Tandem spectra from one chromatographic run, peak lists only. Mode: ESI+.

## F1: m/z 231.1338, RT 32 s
peak_mz = 84.0816 86.0973 116.0684 117.0564 118.0682 120.0553 122.0950 126.0978 130.0641 142.0665 158.0834 159.0920 160.0961 178.0485 184.0978 185.0999 186.1024 187.0828
Height = 17 10 8 6 6 5 5 8 12 6 9 100 18 5 42 9 7 8

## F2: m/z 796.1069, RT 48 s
peak_mz = 118.0642 157.0759 158.0591 175.0863 176.0880 227.0770 622.0290 623.0312
Height = 22 38 23 100 10 3 72 11

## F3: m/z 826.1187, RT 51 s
peak_mz = 188.0700 189.0741 205.0962 622.0287 623.0320
Height = 33 4 10 100 13

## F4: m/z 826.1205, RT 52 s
peak_mz = 188.0700 189.0729 205.0965 622.0285 623.0317
Height = 31 4 8 100 13

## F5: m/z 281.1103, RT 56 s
peak_mz = 91.0497 118.0624 119.0337 120.0803 131.0455 135.0815 136.0607 136.0875 137.0609 146.0665 149.0170 151.0368 151.0842 162.0419 178.0385 200.0721 214.0242 263.1405
Height = 6 8 17 100 8 5 66 5 6 6 7 7 6 23 7 7 6 7

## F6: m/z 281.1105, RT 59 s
peak_mz = 79.0523 104.0600 119.0324 120.0797 121.0810 131.0392 135.0917 136.0609 147.1149 148.0757 162.0401 162.0773 164.9866 169.0791 175.0869 210.0512 236.0345 279.1407
Height = 6 10 9 100 13 5 6 33 6 10 28 5 5 8 6 6 6 8

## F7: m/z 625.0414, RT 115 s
peak_mz = 393.9702 455.9877 475.9920 477.9887 540.0051 541.0095 558.0172 622.0285 623.0319
Height = 4 4 3 6 14 4 6 100 33

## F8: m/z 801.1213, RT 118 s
peak_mz = 180.0977 183.0599 195.0202 283.1280 347.1675 431.0208 467.3029 510.1070 532.0804 533.1417 569.1572 597.0721 606.1193 611.7079 631.0430 644.0130 645.0094 646.0129
Height = 13 6 5 5 4 6 4 4 5 6 6 6 4 6 7 100 23 5

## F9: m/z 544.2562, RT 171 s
peak_mz = 110.0714 120.0804 185.0922 187.1046 212.1189 221.0987 229.1556 230.1173 239.1128 240.1164 249.1184 267.1053 277.1117 337.1001 367.1674 378.1397 396.1461 515.2317
Height = 59 50 28 16 22 24 100 22 18 16 29 26 19 14 16 15 15 23

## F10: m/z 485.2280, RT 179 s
peak_mz = 122.0975 180.0999 181.1103 244.1353 294.1467 295.1544 296.1621 314.1235 317.1842 329.1898 350.1959 351.2034 363.2051 405.2189 408.2014 423.2271 424.2322 439.2188
Height = 8 25 9 9 16 42 15 15 15 10 22 8 10 11 25 100 16 11

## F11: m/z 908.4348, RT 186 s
peak_mz = 228.1353 229.1189 233.1271 246.1413 268.0916 286.1035 292.1189 361.1866 385.1694 389.1786 390.1827 392.1756 489.2276 506.2074 506.2597 507.2633 508.2756 908.4427
Height = 12 7 26 19 7 13 6 6 7 48 11 6 6 6 100 34 7 22

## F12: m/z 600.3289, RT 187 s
peak_mz = 120.0825 159.1127 185.1644 187.0704 187.1076 199.1087 213.1252 213.1585 227.1007 229.1562 233.1650 258.1443 284.1250 300.1907 338.1361 369.2093 397.2092 446.2583
Height = 19 100 17 20 66 19 20 31 25 94 29 21 45 34 21 27 29 26

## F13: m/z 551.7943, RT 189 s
peak_mz = 129.1008 155.0795 187.1066 215.1076 215.1359 243.1324 245.0744 256.1230 260.1042 278.1537 279.1533 288.1288 358.1581 432.2264 433.2293 489.2353 533.2776 534.2774
Height = 19 30 27 28 60 26 37 13 13 17 17 14 25 100 33 16 34 14

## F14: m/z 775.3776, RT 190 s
peak_mz = 127.0849 169.0951 186.1231 214.1177 243.1346 268.1694 327.2026 328.1992 371.0797 420.2049 430.1690 487.2061 519.2860 531.1929 622.0248 668.8192 669.3253 673.8182
Height = 10 21 100 84 26 13 16 11 10 30 10 11 17 11 9 12 14 16

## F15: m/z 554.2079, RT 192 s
peak_mz = 86.0951 136.0742 147.1109 173.1294 182.0957 183.1021 184.1050 201.1241 260.0880 278.1157
Height = 3 3 4 8 12 100 14 6 7 5

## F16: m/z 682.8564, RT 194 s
peak_mz = 120.0794 156.0729 175.0359 183.1019 183.1483 204.1325 219.1489 229.1511 248.1418 258.1225 317.2134 362.1684 364.0999 440.2823 481.1654 540.0022 622.0295 623.0338
Height = 23 11 9 13 11 20 38 9 9 13 16 9 9 10 9 18 100 21

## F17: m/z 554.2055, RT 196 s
peak_mz = 181.0840 182.0960 183.1013 184.1039
Height = 3 15 100 10

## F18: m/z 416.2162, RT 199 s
peak_mz = 110.0729 125.9344 180.0973 196.0737 222.1360 229.1463 231.1673 243.0476 247.1436 248.1502 256.1518 273.1225 274.1261 292.1418 293.1444 335.1305 372.2232 416.2159
Height = 8 11 14 12 9 9 8 8 61 55 8 20 8 100 11 18 8 21

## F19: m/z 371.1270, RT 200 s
peak_mz = 106.0635 120.0770 137.0566 147.1187 148.0738 149.0749 160.0497 166.0862 167.0865 175.0692 186.0226 204.0343 228.0292 229.0723 237.0875 243.0860 244.0993 271.0970
Height = 4 5 10 4 28 5 4 100 13 4 4 4 19 15 4 5 8 4

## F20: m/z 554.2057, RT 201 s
peak_mz = 136.0783 147.1133 182.0952 183.1021 184.1061 197.1186
Height = 4 3 13 100 21 7

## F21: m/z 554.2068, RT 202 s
peak_mz = 182.0961 183.1022 184.1039 197.1199 229.1540
Height = 18 100 15 4 3

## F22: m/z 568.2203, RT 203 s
peak_mz = 196.1116 197.1177 198.1198
Height = 11 100 14

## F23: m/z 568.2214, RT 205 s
peak_mz = 196.1119 197.1177 198.1209
Height = 10 100 15

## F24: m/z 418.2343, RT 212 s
peak_mz = 148.0735 166.0865 175.0852 179.0930 180.1015 193.0970 194.0995 205.0970 233.0905 247.1443 249.1585 250.1626 276.1469 293.1491 294.1565 295.1594 319.1639 418.2326
Height = 4 8 7 6 12 53 8 12 6 8 37 6 4 20 100 17 4 17

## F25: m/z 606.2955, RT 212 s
peak_mz = 104.0511 110.0712 120.0797 171.0769 183.1044 191.1176 197.1168 210.1254 211.1313 212.1397 213.1064 217.0961 223.1064 242.1458 295.0841 300.1286 420.2324 478.2559
Height = 5 4 7 5 4 5 12 4 100 19 4 5 4 4 4 5 4 4

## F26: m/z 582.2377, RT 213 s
peak_mz = 197.1174 210.1271 211.1333 212.1371
Height = 11 10 100 17

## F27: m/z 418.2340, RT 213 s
peak_mz = 120.0771 166.0887 175.0808 180.1008 193.0977 205.0965 213.1005 243.1084 249.1608 251.1020 261.1229 276.1442 293.1100 293.1517 294.1565 301.1611 354.1783 418.2302
Height = 15 19 13 27 99 37 12 13 35 16 19 20 16 21 100 13 13 32

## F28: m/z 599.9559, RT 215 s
peak_mz = 101.0692 110.0719 159.0797 171.0778 175.1173 198.0863 201.0872 201.1241 211.1323 212.1364 227.1295 228.1363 242.1497 253.0938 258.1086 547.3014 594.2886 594.6211
Height = 10 25 15 15 10 14 18 17 100 17 16 13 13 14 15 14 18 11

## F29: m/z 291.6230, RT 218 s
peak_mz = 105.0632 106.0690 133.0476 146.0675 148.0349 168.0861 169.0874 183.0983 196.1149 197.1175 198.1219 200.1391 202.1256 210.1248 211.1331 214.1217 229.1408 244.0891
Height = 6 22 5 7 9 6 8 13 16 100 22 5 5 10 28 19 19 6

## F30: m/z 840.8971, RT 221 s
peak_mz = 120.0788 126.0539 136.0753 155.0834 157.0972 185.0882 204.0871 215.1379 216.1382 235.1082 267.1235 284.1046 302.1680 303.1682 495.2559 543.2499 550.2411 831.8930
Height = 11 5 6 4 5 5 11 100 5 8 4 4 16 4 4 4 4 4

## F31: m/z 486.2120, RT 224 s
peak_mz = 110.0709 156.0767 173.1278 180.1011 181.0867 182.0932 183.1023 184.1052 225.1594 253.1883 269.1890 323.2323 438.2946 484.3027
Height = 11 8 5 6 4 20 100 17 3 4 3 4 11 39

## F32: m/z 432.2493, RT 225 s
peak_mz = 166.0827 175.0875 179.0920 180.1026 183.1009 193.0959 194.0994 205.0966 207.1112 233.0879 261.1569 262.1693 263.1761 264.1790 307.1615 308.1733 309.1759 432.2482
Height = 8 6 6 8 11 57 13 20 8 10 11 8 46 6 26 100 27 16

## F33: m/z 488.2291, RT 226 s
peak_mz = 182.0956 183.1018 184.1053
Height = 10 100 13

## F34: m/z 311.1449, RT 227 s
peak_mz = 100.1166 106.0680 110.0683 120.0455 123.9271 132.0464 146.0573 147.0626 183.1032 196.1111 197.1171 198.1212 210.1283 211.1320 212.1070 212.1354 214.1200 230.1176
Height = 5 10 6 6 5 7 5 7 23 16 92 13 14 100 7 21 6 6

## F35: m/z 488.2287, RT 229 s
peak_mz = 110.0710 120.0783 136.0758 182.0963 183.1022 184.1042 199.1002 229.1526 233.1636 369.2356 439.3012 485.3033
Height = 3 8 6 7 100 14 3 21 4 3 3 5

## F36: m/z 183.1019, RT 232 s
peak_mz = 90.0358 104.0577 116.0606 142.0471 146.0760 155.1381 165.0690 166.0765 167.0746 168.0764 168.1130 170.0735 180.0835 181.0869 183.1026
Height = 9 5 5 5 8 5 29 61 30 19 5 10 7 45 100

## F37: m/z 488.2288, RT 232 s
peak_mz = 182.0959 183.1020 184.1054
Height = 10 100 12

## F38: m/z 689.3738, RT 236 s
peak_mz = 86.0949 136.0754 159.0890 180.1039 183.1499 187.0726 187.1443 197.1312 204.1329 215.1428 233.1612 272.1629 303.1739 383.1945 401.2032 414.2682 622.0262 678.3748
Height = 31 18 39 18 30 44 25 19 66 39 24 25 19 74 55 100 18 30

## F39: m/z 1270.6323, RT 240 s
peak_mz = 111.0433 154.0647 171.0647 261.1254 264.0997 278.1433 332.1625 504.1422 522.1483 523.1513 566.2444 592.3121 637.2847 705.4011 706.3972 897.3955 898.3976 1270.6467
Height = 27 19 38 16 53 16 22 26 79 16 100 21 17 37 19 42 19 57

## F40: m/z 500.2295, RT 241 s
peak_mz = 196.1120 197.1177 198.1217
Height = 12 100 13

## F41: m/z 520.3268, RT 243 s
peak_mz = 110.0644 114.0547 120.0770 137.0604 162.0977 166.0854 187.1062 196.1077 197.1191 198.1188 201.1221 225.1138 237.1647 255.1421 272.1341 371.1225 502.3745 520.3272
Height = 8 90 7 6 5 8 7 12 100 12 10 6 6 6 6 6 5 24

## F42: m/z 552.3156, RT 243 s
peak_mz = 182.0953 183.1024 184.1050 196.1111 197.1179 198.1220 263.0588 264.0625
Height = 5 52 7 7 100 19 21 4

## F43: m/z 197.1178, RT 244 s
peak_mz = 129.0684 152.0618 153.0677 153.1018 154.0757 155.0842 156.0865 165.0686 166.0783 167.0821 168.0883 169.0948 180.0830 181.0857 182.0938 183.1039 195.1022 197.1182
Height = 3 5 8 4 26 69 11 10 11 13 10 5 11 20 65 6 15 100

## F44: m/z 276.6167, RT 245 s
peak_mz = 119.0727 169.0865 182.0963 183.1022 184.1059 197.1176 198.1229 200.1049 272.1454
Height = 4 7 17 100 18 31 10 3 4

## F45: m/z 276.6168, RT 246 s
peak_mz = 136.0433 170.0893 181.0857 182.0945 183.1026 184.1054 186.1288 197.1189 198.1147 219.0611 223.1207 272.1606
Height = 4 4 7 16 100 8 4 39 3 4 3 3

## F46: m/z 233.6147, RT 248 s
peak_mz = 116.0456 146.0588 165.0698 166.0752 167.0807 168.0810 169.0853 174.0522 180.0794 181.0863 182.0969 183.1023 184.1095 190.0482 198.0715 199.0747
Height = 4 4 7 22 11 5 3 3 4 8 16 100 5 4 5 24

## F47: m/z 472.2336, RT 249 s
peak_mz = 182.0956 183.1021 184.1052
Height = 14 100 17

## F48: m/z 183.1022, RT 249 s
peak_mz = 117.0609 140.0592 142.0742 143.0716 153.0678 154.0767 155.0817 156.0795 164.0620 165.0690 166.0758 167.0761 168.0775 169.0621 170.0639 180.0809 181.0862 183.1020
Height = 3 4 3 2 5 6 5 2 3 15 57 20 14 5 2 11 64 100

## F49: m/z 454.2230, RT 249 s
peak_mz = 182.0960 183.1019 184.1068
Height = 13 100 15

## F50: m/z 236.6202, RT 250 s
peak_mz = 147.0426 163.0614 165.0696 166.0752 167.0804 168.0790 169.0831 180.0816 181.0875 182.0945 183.1019 184.1070 199.0719 200.0750
Height = 3 4 5 27 12 5 3 3 4 11 100 20 14 3

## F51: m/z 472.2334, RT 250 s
peak_mz = 182.0955 183.1020 184.1054
Height = 14 100 13

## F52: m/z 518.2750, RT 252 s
peak_mz = 183.1026 196.1109 197.1169 198.1215 210.1264 211.1329 212.1393 456.2743 458.2581 500.2648 516.2606
Height = 6 7 39 7 14 100 14 15 5 5 4

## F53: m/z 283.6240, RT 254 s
peak_mz = 119.0735 183.1039 196.1117 197.1177 198.1206 211.1327 212.1385 214.1208
Height = 5 7 12 100 19 14 5 4

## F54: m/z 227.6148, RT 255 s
peak_mz = 102.0409 116.0459 118.0663 138.0464 144.0398 156.0421 166.0758 167.0786 174.0557 180.0737 181.0881 182.0955 182.1231 183.1014 184.1066 196.0787 198.0654 199.0723
Height = 6 7 5 4 6 4 26 11 5 7 5 21 4 100 28 5 5 12

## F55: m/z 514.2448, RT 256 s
peak_mz = 197.1173 210.1275 211.0997 211.1334 212.1374
Height = 16 11 4 100 13

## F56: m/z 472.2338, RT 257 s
peak_mz = 182.0956 183.1020 184.1053
Height = 12 100 14

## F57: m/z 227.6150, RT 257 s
peak_mz = 92.0552 116.0528 144.0443 144.0780 147.0441 165.0693 166.0758 167.0792 168.0792 172.0412 174.0545 181.0887 182.0957 183.1023 184.1063 199.0752
Height = 4 8 4 5 4 10 24 10 4 7 5 7 17 100 22 11

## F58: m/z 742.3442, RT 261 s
peak_mz = 110.0719 136.0745 166.0851 197.1188 327.0970 328.0985 329.1038 392.1623 434.1725 452.1754 452.2574 494.1901 495.1983 496.2079 618.2813 739.3757 740.3888 742.3421
Height = 9 7 21 11 44 9 6 9 24 16 7 34 17 7 7 15 10 100

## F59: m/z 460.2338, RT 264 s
peak_mz = 110.0699 119.0231 173.1307 182.0974 183.1037 195.1134 196.1093 197.1171 198.1207 210.0882 211.0974 211.1417 212.1004 215.1416 271.1980 287.2056 334.1356
Height = 4 3 4 4 19 5 13 100 10 9 61 4 10 3 4 4 3

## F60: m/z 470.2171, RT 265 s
peak_mz = 182.0950 183.1018 184.1050
Height = 11 100 12

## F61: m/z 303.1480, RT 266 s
peak_mz = 119.0714 158.0938 183.1012 196.1113 197.1179 198.1210 210.1271 211.1333 212.1399 230.1515 286.1573
Height = 6 4 5 13 100 17 9 55 15 5 4

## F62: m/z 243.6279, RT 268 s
peak_mz = 166.0741 181.0861 182.0958 183.1016 184.1053 196.1115 197.1174 198.1215
Height = 3 5 18 100 13 5 33 8

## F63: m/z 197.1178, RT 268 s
peak_mz = 129.0663 152.0579 153.0682 154.0755 155.0822 156.0881 165.0676 166.0770 167.0788 168.0905 169.0972 180.0793 181.0854 182.0936 183.0999 195.1019 197.1175
Height = 4 6 5 32 77 6 4 11 8 13 3 6 34 82 7 7 100

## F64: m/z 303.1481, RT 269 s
peak_mz = 119.0707 120.0758 158.0963 174.0916 183.1008 195.1016 196.1106 197.1177 198.1227 210.1269 211.1338 212.1402 286.1544
Height = 11 4 5 3 8 4 16 100 17 16 58 14 3

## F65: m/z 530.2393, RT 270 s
peak_mz = 183.1022 184.0869 224.1056 225.1124 226.1155
Height = 30 8 9 100 16

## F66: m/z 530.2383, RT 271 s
peak_mz = 182.0963 183.1023 184.0862 197.1169 224.1066 225.1127 226.1151
Height = 6 29 8 4 12 100 14

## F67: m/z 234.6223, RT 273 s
peak_mz = 116.0500 146.0616 153.0684 155.0828 163.0623 166.0781 167.0765 172.0370 180.0821 181.0850 182.0932 183.1018 184.1040 185.1122 196.1109 197.1175 198.1228 200.1066
Height = 12 5 5 8 6 9 5 20 8 18 25 100 15 6 13 89 13 21

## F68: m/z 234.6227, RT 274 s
peak_mz = 91.0459 92.0523 99.0642 116.0489 144.0452 146.0582 166.0748 168.0805 172.0392 181.0872 182.0955 183.1024 184.1068 196.1092 197.1170 198.1208 199.1268 200.1033
Height = 5 7 5 7 21 5 5 6 16 7 20 100 14 15 94 14 5 15

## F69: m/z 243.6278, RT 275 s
peak_mz = 91.0474 99.0625 116.0495 144.0434 146.0576 155.0826 163.0632 166.0749 169.0886 172.0386 181.0877 182.0948 183.1017 184.1061 196.1116 197.1176 198.1214 200.1049
Height = 7 11 7 14 4 5 4 4 4 26 9 28 95 17 15 100 19 10

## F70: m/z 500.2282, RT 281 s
peak_mz = 183.1021 184.0867 197.1172 210.0906 211.0968 211.1319 212.0999
Height = 8 5 5 11 100 5 12

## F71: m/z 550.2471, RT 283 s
peak_mz = 183.1005 197.1183 210.1278 211.1328 212.1357 468.2728
Height = 15 13 11 100 13 9

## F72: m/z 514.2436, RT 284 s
peak_mz = 182.0953 183.1018 184.0864 224.1063 225.1123 226.1155
Height = 4 31 8 9 100 14

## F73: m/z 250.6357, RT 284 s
peak_mz = 181.0866 182.0940 183.1015 196.1117 197.1170 198.1202 211.1343
Height = 4 5 3 24 100 16 8

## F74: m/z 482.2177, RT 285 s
peak_mz = 196.1113 197.1174 198.1210 358.1651
Height = 14 100 12 4

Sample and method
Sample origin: Mus musculus
MS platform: impact
Extract: methanol-water (1:1)
Health: healthy
Method: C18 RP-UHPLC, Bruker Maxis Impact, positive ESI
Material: caecum tissue
Project: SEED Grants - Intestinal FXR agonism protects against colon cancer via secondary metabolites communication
